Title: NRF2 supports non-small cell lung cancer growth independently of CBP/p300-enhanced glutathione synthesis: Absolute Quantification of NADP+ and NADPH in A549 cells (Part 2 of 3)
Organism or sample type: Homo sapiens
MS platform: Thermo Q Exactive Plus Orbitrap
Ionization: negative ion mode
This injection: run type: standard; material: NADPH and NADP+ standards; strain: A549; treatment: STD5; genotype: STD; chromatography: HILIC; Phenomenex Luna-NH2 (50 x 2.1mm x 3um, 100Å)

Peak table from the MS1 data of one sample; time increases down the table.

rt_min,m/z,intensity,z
0.63,298.239,4.6e4,-
0.63,592.939,4.2e4,-
0.63,285.047,4.1e4,-
0.63,449.291,3.7e4,-
0.63,302.170,3.3e4,-
0.64,297.244,7.4e5,1
0.64,141.012,5.5e5,-
0.64,250.145,1.6e5,-
0.64,283.029,1.5e5,-
0.64,492.991,1.1e5,-
0.64,61.021,1.1e5,-
0.64,299.223,9.2e4,-
0.64,450.980,6.9e4,-
0.64,161.072,6.3e4,-
0.64,295.227,4.9e4,-
0.64,526.966,4.6e4,-
0.64,267.233,4.4e4,-
0.64,204.983,3.3e4,-
0.64,419.281,3.3e4,-
0.64,71.014,2.7e4,-
0.64,381.010,1.1e6,-
0.64,99.007,5.0e5,-
0.64,209.005,3.0e5,-
0.64,253.218,1.5e5,-
0.64,291.008,1.2e5,-
0.64,166.994,9.9e4,-
0.64,283.229,4.2e4,-
0.64,209.934,4.0e4,-
0.64,137.036,2.7e4,-
0.64,144.025,2.7e4,-
0.65,227.202,1.4e6,1
0.65,447.135,8.8e5,1
0.65,172.081,6.0e5,-
0.65,141.012,5.9e5,-
0.65,305.023,5.6e5,1
0.65,172.081,5.4e5,-
0.65,241.217,4.5e5,1
0.65,299.259,4.4e5,1
0.65,76.970,3.9e5,-
0.65,338.999,1.4e5,-
0.65,511.329,1.3e5,-
0.65,368.977,8.2e4,-
0.65,286.974,8.0e4,-
0.65,448.997,7.7e4,-
0.65,137.937,7.3e4,-
0.65,200.110,4.7e4,-
0.65,301.002,3.6e4,-
0.65,529.138,3.1e4,-
0.65,257.046,2.8e4,-
0.65,422.006,2.8e4,-
0.65,269.212,9.0e5,1
0.65,176.929,7.4e4,-
0.65,440.168,5.1e4,-
0.65,319.065,4.3e4,-
0.66,181.010,1.0e6,-
0.66,271.228,6.5e5,1
0.66,279.160,2.4e5,-
0.66,213.186,1.1e5,-
0.66,313.239,7.6e4,-
0.66,254.091,7.2e4,-
0.66,277.145,6.4e4,-
0.66,341.161,6.1e4,-
0.66,149.995,4.6e4,-
0.66,184.996,4.0e4,-
0.66,272.013,3.3e4,-
0.66,309.171,6.6e5,1
0.66,141.024,4.0e5,-
0.66,199.171,3.8e5,1
0.66,224.023,2.3e5,-
0.66,256.996,1.8e5,-
0.66,155.144,1.3e5,-
0.66,220.147,1.2e5,-
0.66,141.026,1.1e5,-
0.66,283.192,1.1e5,-
0.66,241.181,1.0e5,-
0.66,251.165,9.8e4,-
0.66,195.139,9.6e4,-
0.66,141.028,7.9e4,-
0.66,235.171,7.6e4,-
0.66,311.223,7.0e4,-
0.66,243.197,7.0e4,-
0.66,327.218,4.8e4,-
0.66,219.175,4.0e4,-
0.66,539.323,4.0e4,-
0.67,236.106,1.0e6,1
0.67,221.155,7.8e5,1
0.67,121.030,4.2e5,-
0.67,209.155,3.5e5,-
0.67,157.124,2.9e5,-
0.67,209.095,2.4e5,-
0.67,295.155,2.0e5,-
0.67,239.068,1.7e5,-
0.67,171.139,1.7e5,-
0.67,255.197,1.5e5,-
0.67,135.021,1.4e5,-
0.67,239.129,1.3e5,-
0.67,207.139,1.0e5,-
0.67,243.124,1.0e5,-
0.67,285.207,8.4e4,-
0.67,325.166,8.0e4,-
